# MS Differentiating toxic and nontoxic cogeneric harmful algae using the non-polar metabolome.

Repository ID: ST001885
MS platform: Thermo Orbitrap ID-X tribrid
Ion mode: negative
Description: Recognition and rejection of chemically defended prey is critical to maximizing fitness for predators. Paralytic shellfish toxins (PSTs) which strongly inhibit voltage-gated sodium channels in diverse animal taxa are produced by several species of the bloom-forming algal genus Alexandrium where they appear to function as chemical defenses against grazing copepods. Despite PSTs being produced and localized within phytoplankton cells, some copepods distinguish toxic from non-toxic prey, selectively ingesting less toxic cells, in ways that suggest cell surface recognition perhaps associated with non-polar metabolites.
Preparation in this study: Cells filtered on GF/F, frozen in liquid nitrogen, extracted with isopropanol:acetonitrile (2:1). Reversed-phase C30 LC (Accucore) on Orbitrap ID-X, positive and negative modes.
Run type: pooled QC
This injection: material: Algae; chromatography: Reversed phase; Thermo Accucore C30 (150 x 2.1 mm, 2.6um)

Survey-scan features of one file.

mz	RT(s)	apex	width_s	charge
846.610	255	1.3e5	5	1
758.579	255	1.3e5	6	-
969.524	255	1.3e5	6	1
1015.529	255	1.3e5	4	1
697.460	255	3.8e5	4	1
623.536	255	3.5e5	4	1
535.474	255	2.3e5	7	1
760.513	255	2.1e5	6	1
945.577	255	2.1e5	4	1
917.544	255	1.7e5	4	1
495.454	255	1.6e5	4	-
754.506	255	1.0e5	5	-
820.487	255	1.0e5	3	-
832.616	256	5.1e5	4	1
1369.981	256	4.0e5	3	1
248.961	256	1.9e5	5	-
633.582	256	1.7e5	5	1
949.620	256	1.5e5	5	1
465.432	256	1.3e5	5	-
1029.596	256	1.2e5	7	1
711.484	256	1.0e5	6	-
425.400	256	8.6e4	10	-
563.540	257	5.4e5	4	1
787.514	257	4.4e5	4	-
821.467	257	2.7e5	5	1
1057.576	257	2.5e5	5	1
714.493	257	2.4e5	5	1
621.582	257	2.1e5	11	-
383.353	257	1.9e5	6	-
1397.974	257	1.5e5	4	1
911.520	257	1.4e5	4	1
789.511	257	1.4e5	4	1
933.517	257	1.3e5	4	1
999.534	257	2.0e5	4	1
819.484	257	2.0e5	5	-
760.482	257	9.6e4	7	-
651.558	257	8.6e4	8	-
1287.733	258	3.7e5	5	1
1041.545	258	3.3e5	8	1
806.542	258	2.5e5	4	1
565.556	258	1.6e5	7	1
1065.635	258	1.6e5	4	-
608.570	258	1.2e5	21	-
922.551	258	1.2e5	4	-
760.522	258	8.9e4	4	-
600.499	258	1.8e5	7	1
1423.053	259	1.8e5	3	1
1333.000	259	1.2e5	3	1
1480.074	259	1.0e5	2	1
197.808	259	5.3e5	3	-
195.811	259	4.0e5	3	-
529.427	259	3.0e5	7	-
1272.016	259	1.7e5	3	1
636.476	259	1.5e5	6	-
231.932	259	9.4e4	6	-
866.600	259	8.8e4	5	-
714.508	260	3.9e5	4	1
650.556	260	2.9e5	7	-
1342.025	260	2.5e5	3	1
199.805	260	2.3e5	3	-
823.558	260	1.7e5	7	1
890.567	260	9.7e4	4	-
866.564	260	8.8e4	5	-
1383.016	261	4.3e5	3	1
170.833	261	2.6e5	5	-
806.483	261	1.8e5	5	1
521.470	261	1.5e5	5	-
467.448	261	1.5e5	13	-
702.531	261	1.4e5	3	-
830.592	261	1.3e5	6	1
530.431	261	1.2e5	8	-
174.829	261	9.2e4	4	-
679.490	262	3.7e5	4	1
168.836	262	1.6e5	5	-
172.830	262	1.4e5	5	-
483.454	262	1.1e5	6	-
173.436	262	8.5e4	7	-
933.539	262	5.1e5	4	1
632.456	262	2.3e5	4	1
633.485	262	1.0e5	3	-
743.532	263	4.8e5	5	1
675.568	263	4.0e5	6	1
749.473	263	2.8e5	4	1
1498.006	263	2.7e5	3	1
869.500	263	2.2e5	4	1
481.463	263	1.6e5	6	-
549.490	263	1.5e5	6	-
835.538	263	1.1e5	4	-
872.626	263	1.1e5	4	1
1524.005	263	1.1e5	4	1
255.233	263	8.7e4	3	-
648.601	263	8.5e4	4	-
509.459	263	2.1e5	8	1
611.453	263	2.0e5	4	-
781.547	263	1.9e5	5	1
774.495	263	1.8e5	4	1
313.079	263	1.7e5	8	-
971.554	263	1.7e5	6	1
223.029	263	1.1e5	8	-
852.584	263	9.9e4	4	-
764.511	263	9.8e4	4	1
740.547	264	5.1e5	4	1
705.531	264	1.9e5	4	1
578.479	264	1.9e5	5	1
239.060	264	1.8e5	8	-
722.506	264	1.4e5	5	-
479.448	264	1.4e5	11	-
174.956	264	1.1e5	7	-
1260.016	264	1.0e5	9	1
821.534	264	8.8e4	6	-
981.487	264	1.6e5	5	1
719.452	264	1.2e5	4	-
1347.958	265	1.6e5	4	1
1354.998	265	1.4e5	4	1
728.547	265	1.2e5	4	-
660.501	265	4.5e5	4	1
721.502	265	2.9e5	5	-
1027.565	265	2.5e5	4	1
173.435	265	1.9e5	7	-
997.519	265	1.6e5	4	1
535.474	265	1.4e5	4	1
165.041	265	1.3e5	7	-
659.505	265	1.2e5	6	-
731.521	265	1.1e5	8	-
367.264	265	9.7e4	4	-
607.458	265	9.2e4	4	-
734.499	265	8.7e4	4	-
915.545	266	2.7e5	6	1
658.472	266	2.4e5	4	1
772.522	266	2.3e5	4	-
1286.032	266	1.9e5	6	-
1099.664	266	1.7e5	6	1
689.511	266	1.6e5	7	-
1118.934	266	1.5e5	4	1
614.498	266	1.2e5	6	-
713.492	266	1.1e5	6	-
1008.615	266	1.1e5	11	-
1184.997	266	1.0e5	3	-
717.506	266	9.5e4	6	-
1437.067	266	9.3e4	2	-
766.505	266	9.2e4	3	-
778.665	266	9.0e4	5	-
640.515	266	4.4e5	4	1
1185.994	266	3.0e5	4	1
642.490	266	1.2e5	4	-
469.030	266	1.1e5	2	-
677.547	267	2.1e5	7	-
746.488	267	1.5e5	7	1
689.547	267	1.2e5	6	-
800.553	267	9.9e4	6	-
387.026	267	8.8e4	23	-
1044.564	267	8.8e4	8	-
755.531	267	8.7e4	7	1
1287.035	268	1.8e5	6	-
1213.985	268	3.1e5	3	1
688.425	268	1.3e5	3	-
867.528	268	1.0e5	3	-
732.525	268	8.7e4	7	-
873.459	269	4.4e5	2	1
1125.680	269	3.0e5	4	1
1007.612	269	1.6e5	8	-
815.506	269	1.5e5	6	-
170.833	269	1.5e5	3	-
706.436	269	1.3e5	2	-
485.274	269	1.2e5	3	-
1039.596	269	1.1e5	4	1
1548.076	269	1.1e5	3	1
678.551	269	9.4e4	8	-
1017.650	269	8.6e4	5	-
798.537	269	5.7e5	5	1
837.529	269	3.5e5	3	1
439.252	269	3.2e5	3	-
769.547	269	3.0e5	3	1
1080.635	269	3.0e5	3	1
987.525	269	2.2e5	3	-
678.612	269	2.1e5	5	-
923.554	269	1.8e5	3	1
765.483	269	1.6e5	3	-
902.567	269	1.5e5	3	-
793.514	269	1.5e5	4	-
909.509	269	1.3e5	5	-
903.636	269	1.3e5	4	-
479.352	269	1.2e5	2	-
630.486	269	1.2e5	2	-
719.656	269	1.1e5	11	-
967.634	269	1.0e5	4	1
719.619	269	8.8e4	5	-
963.586	270	4.5e5	3	1
703.563	270	3.6e5	4	1
1067.633	270	2.2e5	3	1
173.436	270	2.0e5	3	-
735.651	270	1.7e5	6	1
991.634	270	1.6e5	4	1
523.359	270	1.5e5	4	-
1371.028	270	1.3e5	4	-
843.561	270	1.3e5	2	-
819.530	270	1.2e5	3	-
721.635	270	1.1e5	22	-
841.577	270	9.9e4	3	-
1018.653	270	9.9e4	5	-
549.359	270	9.5e4	4	-
647.444	270	5.5e5	3	1
649.614	270	2.2e5	6	1
505.352	270	1.9e5	3	-
705.531	270	1.7e5	3	1
844.595	270	1.5e5	6	1
1393.997	270	1.1e5	2	-
969.524	270	1.0e5	3	-
917.618	270	9.1e4	4	-
763.682	270	9.0e4	14	-
677.609	271	4.4e5	22	-
739.516	271	4.0e5	4	1
586.505	271	2.7e5	4	1
1027.566	271	2.1e5	6	-
771.451	271	1.9e5	3	1
1155.987	271	1.8e5	3	1
691.563	271	1.5e5	4	-
647.598	271	1.1e5	25	-
991.580	271	1.0e5	9	-
293.176	271	3.4e5	10	1
704.547	271	2.9e5	5	1
679.433	271	2.2e5	4	1
631.458	271	2.0e5	4	1
691.624	271	1.1e5	31	-
841.657	271	9.3e4	6	-
467.448	271	9.2e4	10	-
1269.950	272	1.7e5	3	1
481.463	272	1.5e5	7	-
717.578	272	1.1e5	4	-
1178.955	272	9.5e4	4	1
675.465	273	5.3e5	6	-
940.614	273	4.4e5	5	1
875.553	273	4.2e5	5	1
1485.101	273	1.2e5	4	1
1385.071	273	1.1e5	4	1
387.097	273	4.6e5	4	1
240.060	273	4.2e5	4	-
388.097	273	1.7e5	4	-
971.555	273	1.5e5	4	1
1323.942	273	1.2e5	4	1
555.441	273	1.1e5	8	-
495.479	273	1.1e5	7	-
840.582	274	3.1e5	6	1
713.532	274	2.4e5	4	1
1297.942	274	2.3e5	4	1
314.078	274	1.9e5	5	-
674.467	274	1.5e5	6	1
1089.245	274	1.5e5	4	1
166.040	274	1.2e5	4	-
1125.269	274	9.8e4	2	-
1167.260	274	3.3e5	5	1
676.468	274	2.3e5	5	-
224.028	274	1.8e5	4	-
1271.928	274	1.0e5	3	-
908.569	274	9.4e4	3	-
953.652	275	1.6e5	4	-
1501.138	275	1.1e5	4	1
965.492	275	1.1e5	4	1
1123.730	275	1.0e5	6	-
1601.167	275	9.2e4	6	1
788.545	275	1.6e5	6	1
693.506	276	5.5e5	6	1
800.590	276	4.8e5	6	1
681.542	276	2.0e5	4	1
774.573	276	1.5e5	5	1
1502.086	276	1.3e5	3	1
909.517	276	1.2e5	5	1
612.476	276	1.6e5	4	-
576.499	276	1.5e5	4	1
647.500	276	1.2e5	7	1
369.035	276	8.7e4	7	-
683.489	276	8.6e4	5	-
708.561	277	1.4e5	8	-
549.490	277	1.3e5	8	1
887.520	278	2.1e5	4	1
1132.627	278	1.9e5	4	1
690.492	278	1.8e5	4	1
783.521	278	9.7e4	3	-
830.563	278	9.2e4	7	1
967.508	278	9.0e4	4	1
798.610	278	2.4e5	5	1
844.571	278	1.9e5	5	1
665.609	278	1.7e5	8	1
842.555	278	1.6e5	5	1
742.563	278	1.6e5	4	1
736.483	278	1.3e5	4	-
769.468	278	1.3e5	4	1
707.558	279	2.7e5	9	-
727.496	279	2.5e5	5	1
901.566	279	9.1e4	4	-
824.553	279	5.4e5	5	1
703.496	279	2.4e5	3	1
603.517	279	1.9e5	2	-
759.521	279	1.5e5	5	1
774.529	279	1.4e5	4	-
749.492	279	9.9e4	4	-
803.528	280	5.1e5	3	1
644.493	280	2.6e5	5	1
734.519	280	8.7e4	3	-
802.531	280	9.6e4	4	-
702.508	281	1.9e5	4	1
780.509	281	1.1e5	4	-
1311.082	281	1.1e5	3	1
748.514	281	9.6e4	4	-
1094.650	281	9.5e4	5	-
751.693	281	9.4e4	11	1
743.532	282	3.6e5	6	1
760.504	282	2.1e5	5	1
703.527	282	1.7e5	5	1
689.584	282	1.4e5	5	-
784.496	282	1.3e5	5	-
849.574	282	9.6e4	4	-
1214.025	283	3.9e5	3	1
1656.162	283	1.8e5	4	1
1242.015	283	1.7e5	3	1
673.520	283	1.3e5	6	-
780.521	283	9.3e4	6	-
677.515	283	8.8e4	5	1
674.517	283	4.8e5	5	1
704.547	283	1.6e5	4	-
173.436	283	1.3e5	4	-
731.521	283	1.2e5	4	-
1249.290	283	1.0e5	5	1
1110.965	283	9.7e4	3	-
798.511	283	9.6e4	6	-
1213.029	283	8.7e4	3	-
600.453	284	5.0e5	4	1
692.547	284	3.1e5	6	1
733.574	284	2.8e5	4	1
1097.879	284	2.4e5	4	1
951.513	284	1.8e5	4	1
1168.952	284	1.5e5	2	1
1365.057	284	1.4e5	3	1
656.506	284	1.0e5	5	-
1142.608	284	9.9e4	6	1
937.611	284	9.8e4	4	-
445.032	284	9.6e4	4	-
628.512	284	9.1e4	4	-
1096.883	284	8.8e4	2	-
231.932	284	8.8e4	11	-
230.987	284	8.7e4	12	-
669.436	284	2.9e5	4	1
1074.621	284	2.3e5	7	1
646.472	284	1.4e5	3	-
612.449	285	2.1e5	6	-
770.551	285	2.1e5	7	-
829.522	285	1.1e5	5	1
658.508	285	4.4e5	5	1
924.657	286	3.8e5	5	1
769.547	286	3.4e5	7	-
514.460	286	2.4e5	6	1
469.030	286	1.2e5	42	-
1249.943	286	1.2e5	6	-
173.436	286	1.1e5	5	-
1161.976	287	4.4e5	3	1
565.456	287	3.3e5	6	1
867.545	287	1.9e5	5	1
963.626	287	1.7e5	5	1
789.529	287	1.0e5	6	1
823.482	287	9.8e4	6	-
1085.945	287	9.4e4	3	1
709.505	288	4.9e5	4	1
752.515	288	3.4e5	4	-
699.476	288	2.8e5	5	1
627.464	288	1.9e5	4	1
795.563	288	1.5e5	6	-
654.531	288	1.1e5	5	1
923.525	288	1.0e5	5	1
726.495	288	9.1e4	4	-
676.484	288	4.8e5	5	-
855.537	288	2.8e5	6	1
684.524	288	2.1e5	8	1
745.468	288	2.0e5	5	1
686.476	288	1.2e5	6	-
1250.945	288	1.1e5	4	-
633.473	288	9.7e4	4	-
975.955	289	3.2e5	3	1
830.592	289	2.2e5	5	1
917.544	289	1.9e5	4	1
1124.661	289	1.6e5	4	1
679.624	289	1.3e5	8	-
821.499	289	1.0e5	4	-
856.579	289	1.0e5	4	1
705.640	289	1.0e5	7	-
979.667	289	9.0e4	4	1
843.527	289	2.6e5	4	1
661.614	289	1.7e5	6	1
659.489	289	1.4e5	4	-
693.640	289	9.4e4	7	1
493.463	289	9.4e4	7	-
1067.647	289	9.3e4	4	1
626.492	289	9.0e4	4	-
449.023	289	8.8e4	12	-
567.510	289	8.6e4	4	-
649.614	290	1.5e5	11	-
704.508	290	1.5e5	4	1
663.629	290	1.4e5	6	1
581.457	290	9.5e4	6	-
566.478	290	4.0e5	4	1
513.457	290	1.4e5	4	-
